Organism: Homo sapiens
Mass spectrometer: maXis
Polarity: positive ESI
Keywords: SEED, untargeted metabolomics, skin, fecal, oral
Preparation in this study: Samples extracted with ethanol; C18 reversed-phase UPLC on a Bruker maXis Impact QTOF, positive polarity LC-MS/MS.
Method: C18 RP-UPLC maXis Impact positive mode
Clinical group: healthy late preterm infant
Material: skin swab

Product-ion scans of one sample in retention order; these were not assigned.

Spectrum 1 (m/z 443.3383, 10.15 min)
- >15%: 443.3381
- <15%: 441.3331

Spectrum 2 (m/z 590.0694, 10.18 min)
- >15%: 590.0695
- <15%: 563.3889 505.3442 389.2535 307.1159 249.0639 232.1167 203.0965 174.0709 155.0795

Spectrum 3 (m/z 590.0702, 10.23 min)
- >15%: 590.0691
- <15%: 588.4005 447.2940 389.2556 365.1513 261.1349 249.0655 232.1106 203.0955 174.0737

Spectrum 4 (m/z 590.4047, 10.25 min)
- >15%: 590.4037
- <15%: 563.3801 505.3332 447.3015 389.2598 313.2021 249.0661 233.1153 232.1150 174.0755

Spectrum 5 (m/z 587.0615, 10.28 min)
- >15%: 558.0228 539.2849 447.3031 331.2121 307.1053 249.0686 232.1173 203.0981 175.0757 174.0728

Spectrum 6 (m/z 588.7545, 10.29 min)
- >15%: 563.3902 558.0212 447.3026 232.1196 204.0912 203.0955 175.0731 174.0709 155.0819 99.0811

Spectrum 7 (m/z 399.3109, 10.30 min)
- >15%: 399.3116 396.4226
- <15%: 397.4266 133.9752 115.9631

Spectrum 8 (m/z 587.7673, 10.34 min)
- >15%: 586.0475 558.0248 233.1735 232.1172 175.1332 117.0920 115.0758 108.0852 99.0797 87.0428

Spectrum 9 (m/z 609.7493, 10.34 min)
- >15%: 609.7508
- <15%: 607.5310 505.3461 203.0919 174.0732 115.0766

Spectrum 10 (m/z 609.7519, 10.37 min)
- >15%: 609.7501
- <15%: 481.2346 467.8183 447.2944 438.2850 389.2575 387.2385 380.2514 174.0735 117.0919

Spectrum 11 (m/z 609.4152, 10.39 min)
- >15%: 609.4155
- <15%: 563.3822 467.3143 447.2999 389.2669 262.1314 232.1138 203.0941 174.0738 117.0909

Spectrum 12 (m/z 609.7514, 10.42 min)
- >15%: 609.7511
- <15%: 563.3845 505.3398 447.2990 389.2525 380.2524 232.1187 175.0702 174.0740 117.0918

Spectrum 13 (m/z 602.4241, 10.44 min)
- >15%: 505.3384 496.3306 467.8158 467.3150 447.2961 438.2933 409.2695 389.2560 380.2500 117.0915

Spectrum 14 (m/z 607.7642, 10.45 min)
- >15%: 563.3779 505.3425 467.3125 447.2962 389.2565 261.1389 233.1153 232.1133 203.0952 174.0757

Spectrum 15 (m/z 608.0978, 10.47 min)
- >15%: 505.3333 447.2908 409.2714 389.2515 261.1367 249.0684 232.1151 203.0944 174.0728 155.0794

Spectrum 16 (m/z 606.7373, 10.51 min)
- >15%: 467.3134 438.7909 389.2520 371.2445 313.1986 232.1149 175.0714 174.0713 155.0785 117.0914

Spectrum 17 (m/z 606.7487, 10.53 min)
- >15%: 505.3442 447.2914 313.2035 261.1375 233.1145 175.1343 174.0710 157.1221 117.0910 115.0739

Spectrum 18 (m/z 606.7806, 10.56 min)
- >15%: 505.3397 447.2964 175.1331 174.0764 157.1191 117.0916 115.0752 108.0876 99.0791 87.0445

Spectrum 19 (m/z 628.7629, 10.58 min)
- >15%: 628.7634
- <15%: 467.3090 447.2953 438.2946 409.2617 389.2540 232.1185 203.0948 174.0719 117.0919

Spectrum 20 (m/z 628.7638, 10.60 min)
- >15%: 628.7638
- <15%: 621.4247 505.3390 467.3141 447.2968 389.2534 380.2417 261.1369 233.1742 174.0721

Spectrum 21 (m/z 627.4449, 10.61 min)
- >15%: 625.0391 624.0386 621.4204 563.3781 447.2939 438.2856 389.2551 380.2438 232.1145 203.0962

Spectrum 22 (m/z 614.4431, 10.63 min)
- >15%: 505.3380 447.2946 389.2540 233.1785 195.1504 175.1333 157.1239 137.1074 117.0908 108.0859

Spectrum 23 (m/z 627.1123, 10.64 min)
- >15%: 624.0353 621.4191 563.3862 505.3344 496.3347 447.2977 438.2888 409.2788 389.2544 203.0949

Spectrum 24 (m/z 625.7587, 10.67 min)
- >15%: 624.0375 623.0356 622.0338
- <15%: 558.0209 541.0115 540.0102 477.9944 475.9975 447.2903 380.2465

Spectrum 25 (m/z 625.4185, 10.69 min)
- >15%: 623.0364 622.0327
- <15%: 558.0195 541.0122 540.0092 477.9927 475.9967 455.9912 393.9712

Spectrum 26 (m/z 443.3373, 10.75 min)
- >15%: 443.3362
- <15%: 399.2373

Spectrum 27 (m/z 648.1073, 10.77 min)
- >15%: 648.1085 337.1069
- <15%: 525.3483 505.3427 496.3294 447.2959 438.2841 338.1122 186.1244 175.1318

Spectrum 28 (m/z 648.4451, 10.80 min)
- >15%: 648.4445 337.1081
- <15%: 621.4216 563.3807 505.3346 447.2939 409.2715 380.7535 338.1116 175.1323

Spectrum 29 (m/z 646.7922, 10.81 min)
- >15%: 621.4270 563.3802 505.3417 467.3123 447.2977 438.2917 389.2516 337.1091 313.2018 232.1152

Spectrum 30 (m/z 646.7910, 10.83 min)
- >15%: 621.4274 563.3795 505.3392 467.8152 447.2962 438.2921 409.2724 380.2512 337.1109 232.1155

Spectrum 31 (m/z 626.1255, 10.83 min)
- >15%: 624.0376 623.0362
- <15%: 623.3812 622.0314 559.0286 541.0143 540.0104 478.9914 477.9954 117.0912

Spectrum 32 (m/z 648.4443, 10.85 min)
- >15%: 648.4451
- <15%: 621.4177 563.3820 505.3378 447.2925 438.2927 389.2544 380.2512 337.1063 117.0919

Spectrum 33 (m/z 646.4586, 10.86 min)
- >15%: 621.4211 563.3777 525.3516 467.3169 447.2968 438.7926 438.2919 389.2552 351.2272 337.1076

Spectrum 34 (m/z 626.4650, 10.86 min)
- >15%: 624.0375 623.0344
- <15%: 623.3820 622.0327 541.0123 478.9936 175.1340 117.0908 115.0756 87.0438

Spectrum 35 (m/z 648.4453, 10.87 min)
- >15%: 648.4437
- <15%: 621.4195 563.3843 505.3417 467.3101 447.2921 438.2899 409.2693 380.2512 337.1066

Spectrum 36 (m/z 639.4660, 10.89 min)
- >15%: 505.3413 496.3336 467.3126 447.2974 438.2895 409.7733 409.2675 389.2542 380.2491 351.2257

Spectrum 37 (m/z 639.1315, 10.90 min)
- >15%: 505.3371 496.3335 467.8105 467.3120 447.2946 438.2894 409.2693 389.2553 380.2477 117.0909

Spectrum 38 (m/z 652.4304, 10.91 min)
- >15%: 649.4454 649.1127 648.7796 337.1072
- <15%: 649.7814 648.4489 648.1074 563.3826 447.2941 338.1092

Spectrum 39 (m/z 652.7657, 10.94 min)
- >15%: 649.7814 649.4489 649.1138 648.7743 337.1060
- <15%: 621.4213 563.3796 447.2953 338.1093 209.0321

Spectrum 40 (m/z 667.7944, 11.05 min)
- >15%: 667.7902
- <15%: 563.3795 496.3341 467.3181 447.2949 445.2744 409.2696 389.2556 380.2447 117.0910

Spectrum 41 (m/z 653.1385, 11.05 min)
- >15%: 337.1068 117.0919
- <15%: 621.4152 447.2885 338.1091 175.1348 157.1233 137.1070 108.0860 87.0428

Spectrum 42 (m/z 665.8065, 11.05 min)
- >15%: 663.4680 563.3804 525.8600 525.3528 505.3391 467.3075 447.3024 438.2903 409.2698 380.2475

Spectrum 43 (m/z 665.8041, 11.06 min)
- >15%: 663.4674 621.4344 525.3523 505.3285 467.8170 467.3116 447.2983 438.2924 409.2695 389.2547

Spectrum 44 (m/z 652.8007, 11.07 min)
- >15%: 338.1088 337.1071 117.0914
- <15%: 649.4412 505.3355 389.2514 233.1766 175.1338 115.0742 108.0865

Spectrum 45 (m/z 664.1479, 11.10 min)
- >15%: 621.4258 505.3347 496.8358 467.3096 447.2931 438.7937 409.2686 389.2541 380.7491 380.2499

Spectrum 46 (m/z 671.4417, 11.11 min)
- >15%: 668.7947 668.4597 668.1263 667.7924
- <15%: 669.4319 669.1329 667.4558 621.4199 563.3803 286.8846

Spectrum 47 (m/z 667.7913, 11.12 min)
- >15%: 667.7917
- <15%: 621.4261 563.3783 467.3125 447.2998 438.2893 409.2690 389.2538 380.2472 117.0901

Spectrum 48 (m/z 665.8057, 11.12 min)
- >15%: 621.4219 563.3750 505.3358 496.3346 467.8132 467.3153 447.2928 438.2895 409.2704 389.2527

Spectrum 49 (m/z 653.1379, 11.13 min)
- >15%: 621.4195 447.3025 338.1087 337.1055 233.1779 157.1228 137.1067 117.0913 115.0748 108.0852

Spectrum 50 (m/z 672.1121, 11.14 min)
- >15%: 669.1339 668.7968 668.4609 668.1283
- <15%: 669.4520 667.7848 621.4208 505.3369 286.8864 249.0626

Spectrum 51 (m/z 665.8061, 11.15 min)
- >15%: 621.4241 563.3770 505.3370 496.3301 467.3102 447.2932 438.7909 438.2911 409.2695 389.2531

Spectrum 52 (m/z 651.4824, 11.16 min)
- >15%: 648.4409 505.3372 447.2958 338.1089 337.1070 233.1748 175.1338 117.0907 115.0753 108.0855

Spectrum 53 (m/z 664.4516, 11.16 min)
- >15%: 621.4141 563.3809 525.3548 505.3389 467.3112 447.2940 438.2913 409.2703 389.2512 380.2492

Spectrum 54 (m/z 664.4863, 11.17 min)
- >15%: 621.4246 563.3814 505.3391 467.3114 447.2973 438.2904 409.2685 389.2540 380.2468 117.0926

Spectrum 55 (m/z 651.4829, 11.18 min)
- >15%: 648.4448 563.3765 447.2923 338.1098 337.1073 233.1757 175.1358 137.1075 117.0902 108.0861

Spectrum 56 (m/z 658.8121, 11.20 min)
- >15%: 621.4171 525.3531 467.3121 447.2941 438.2916 409.7708 409.2703 389.2549 380.2482 117.0913

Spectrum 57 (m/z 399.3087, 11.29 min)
- >15%: 399.3101
- <15%: 397.2982 353.6819 352.6797 115.9638

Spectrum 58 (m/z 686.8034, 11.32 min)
- >15%: 686.8036
- <15%: 679.4709 621.4182 505.3361 467.3123 447.2892 409.2662 389.2515 186.1213 117.0918

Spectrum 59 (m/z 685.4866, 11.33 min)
- >15%: 621.4224 505.3348 496.8281 496.3355 467.3107 447.2927 438.2924 409.2709 389.2527 380.2480

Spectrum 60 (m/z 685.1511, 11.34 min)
- >15%: 563.3782 554.3725 505.3343 467.3120 447.2904 438.2902 409.2742 389.2539 117.0906 115.0738

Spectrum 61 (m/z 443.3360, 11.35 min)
- >15%: 443.3363 352.6767
- <15%: 441.3190 353.6750 353.1819

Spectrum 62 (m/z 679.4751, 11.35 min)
- >15%: 677.4635 677.1253 505.3412 467.3106 447.2944 438.2920 389.2569 366.1421 365.1384 337.1074

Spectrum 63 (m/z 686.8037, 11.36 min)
- >15%: 686.8031
- <15%: 679.4619 621.4244 505.3382 496.3316 467.3097 447.2925 438.2891 409.2692 380.2465

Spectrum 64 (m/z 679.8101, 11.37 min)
- >15%: 677.4579 677.1199 676.7878 467.3085 447.2954 438.2877 409.2682 389.2544 365.1401 337.1063

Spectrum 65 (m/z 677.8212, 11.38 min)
- >15%: 525.3525 496.8350 467.3125 438.2913 409.2679 389.2510 380.2497 365.1378 337.1065 175.1351

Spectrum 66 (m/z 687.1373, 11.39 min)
- >15%: 687.1387
- <15%: 563.3809 505.3323 496.3324 467.3076 447.2945 438.2888 409.2704 389.2530 380.2466

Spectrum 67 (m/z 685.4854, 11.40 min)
- >15%: 679.4591 621.4194 563.3785 505.3355 467.3094 447.2939 438.2901 409.2686 389.2506 380.2483

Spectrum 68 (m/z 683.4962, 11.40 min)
- >15%: 679.4609 621.4224 505.3343 496.3341 467.3118 447.2955 438.2898 409.2683 389.2540 380.2474

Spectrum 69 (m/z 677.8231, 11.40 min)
- >15%: 525.3480 467.3121 447.2934 438.2878 409.2694 389.2554 366.1408 365.1374 337.1051 117.0904

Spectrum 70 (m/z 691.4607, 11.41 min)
- >15%: 688.4791 688.1432 687.8052 687.4701
- <15%: 688.8177 679.4592 621.4112 423.1894 249.0645 174.0709

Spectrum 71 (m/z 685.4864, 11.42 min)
- >15%: 679.4603 621.4202 563.3805 505.3377 467.3121 447.2972 438.2890 409.2666 389.2508 380.2488

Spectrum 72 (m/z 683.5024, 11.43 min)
- >15%: 679.4647 621.4229 563.3803 505.3394 496.3314 467.3133 447.2953 438.2906 409.2721 380.2480

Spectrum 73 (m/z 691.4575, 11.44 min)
- >15%: 688.4799 688.1435 687.8080
- <15%: 691.4675 688.8074 687.4724 679.4610 621.4114 203.0956 174.0721

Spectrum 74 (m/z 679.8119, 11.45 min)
- >15%: 505.3373 496.3318 467.3111 447.2945 438.2909 409.2682 389.2542 365.1375 337.1064 117.0922

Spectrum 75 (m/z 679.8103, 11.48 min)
- >15%: 525.3512 505.3410 467.3093 447.2968 438.2921 409.2690 380.2463 365.1385 337.1068 175.1328

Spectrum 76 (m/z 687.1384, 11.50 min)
- >15%: 687.1388
- <15%: 679.4659 621.4205 505.3372 496.3331 467.3125 447.2966 438.2901 409.2689 389.2521

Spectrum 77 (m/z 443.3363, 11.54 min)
- >15%: 443.3389
- <15%: 441.3211 389.1691 315.0983

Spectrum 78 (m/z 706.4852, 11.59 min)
- >15%: 706.4879 366.1400 365.1374
- <15%: 679.4770 554.3723 525.3541 505.3269 496.8399 467.3069 447.2988

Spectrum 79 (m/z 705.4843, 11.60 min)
- >15%: 705.4783 365.1366
- <15%: 679.4628 525.3481 496.3368 467.3098 447.2914 438.2958 409.2692 366.1397

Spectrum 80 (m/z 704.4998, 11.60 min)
- >15%: 563.3779 409.7720 366.1485 365.1368 313.2032
- <15%: 525.3453 467.8178 447.2962 389.2519 380.2504

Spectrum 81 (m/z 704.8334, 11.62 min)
- >15%: 679.4610 563.3764 525.8486 496.3338 467.8103 467.3078 438.2877 409.2677 366.1364 365.1389

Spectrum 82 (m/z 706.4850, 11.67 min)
- >15%: 706.4840
- <15%: 679.4567 621.4172 525.3500 505.3341 467.3132 447.2964 438.2898 409.2693 365.1357

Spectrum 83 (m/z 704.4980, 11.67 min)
- >15%: 679.4629 505.3365 467.8132 467.3124 447.2949 438.2885 409.2696 389.2521 380.2461 365.1383

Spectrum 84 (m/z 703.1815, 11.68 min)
- >15%: 679.4621 563.3778 525.3511 505.3363 467.3111 438.2892 409.2682 389.2524 365.1368 117.0911

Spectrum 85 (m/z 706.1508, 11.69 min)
- >15%: 706.1511
- <15%: 679.4620 621.4226 505.3335 467.3107 447.2928 438.2890 409.2684 389.2552 365.1383

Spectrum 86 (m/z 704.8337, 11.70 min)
- >15%: 621.4177 563.3781 505.3334 496.3337 467.3084 447.2979 438.2862 409.2685 380.2489 365.1371

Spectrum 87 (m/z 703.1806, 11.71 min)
- >15%: 621.4202 505.3394 496.3324 467.3077 447.2934 438.2900 409.7704 409.2681 380.2457 365.1346

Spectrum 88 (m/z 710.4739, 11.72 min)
- >15%: 707.4907 707.1537 706.8211
- <15%: 708.1600 707.8203 707.4178 707.2758 706.4871 366.1389 365.1400

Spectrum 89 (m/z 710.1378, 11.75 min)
- >15%: 707.4860 707.1542 706.8179 706.4836
- <15%: 707.8216 706.1479 366.1392 365.1380

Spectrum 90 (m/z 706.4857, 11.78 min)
- >15%: 706.4852
- <15%: 679.4657 621.4210 496.3287 467.3090 447.2953 438.2888 409.2689 380.2471 365.1359

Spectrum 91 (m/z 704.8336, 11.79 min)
- >15%: 679.4623 621.4203 505.3336 496.3290 467.3103 447.2960 438.2883 409.2686 389.2533 380.2459

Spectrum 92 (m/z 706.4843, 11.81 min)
- >15%: 706.4845
- <15%: 679.4597 525.3523 496.3318 467.3119 447.2963 438.2902 409.2685 389.2527 365.1367

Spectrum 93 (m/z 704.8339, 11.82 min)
- >15%: 679.4616 505.3330 496.3317 467.3091 447.2939 438.2891 409.2675 389.2534 380.2490 365.1357

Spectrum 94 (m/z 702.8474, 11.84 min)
- >15%: 679.4625 563.3779 496.3331 467.3096 447.2952 438.7909 438.2888 409.2666 389.2523 380.2477

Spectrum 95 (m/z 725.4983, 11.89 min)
- >15%: 725.4964
- <15%: 707.1429 706.8243 706.4914 525.3513 467.3086 438.2869

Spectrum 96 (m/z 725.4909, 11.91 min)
- >15%: 725.4958
- <15%: 621.4268 496.8469 438.2858 429.2822 409.2732 380.2443 351.2314 204.0978 157.1039

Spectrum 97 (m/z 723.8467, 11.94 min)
- >15%: 679.4594 621.4244 525.8569 525.3488 505.3383 467.3112 447.2970 438.2866 409.2697 117.0921

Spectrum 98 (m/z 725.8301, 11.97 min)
- >15%: 725.8314
- <15%: 525.8527 525.3540 505.3426 496.3289 467.3048 438.2961 409.7730 380.2471 117.0892

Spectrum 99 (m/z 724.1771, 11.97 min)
- >15%: 621.4127 525.3521 496.3327 467.2992 447.2981 438.7915 438.2954 409.2754 389.2505 215.1529

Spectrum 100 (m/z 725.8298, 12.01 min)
- >15%: 725.8300
- <15%: 679.4674 554.8779 496.3254 467.8029 467.3150 447.2971 438.2893 409.2673 389.2559
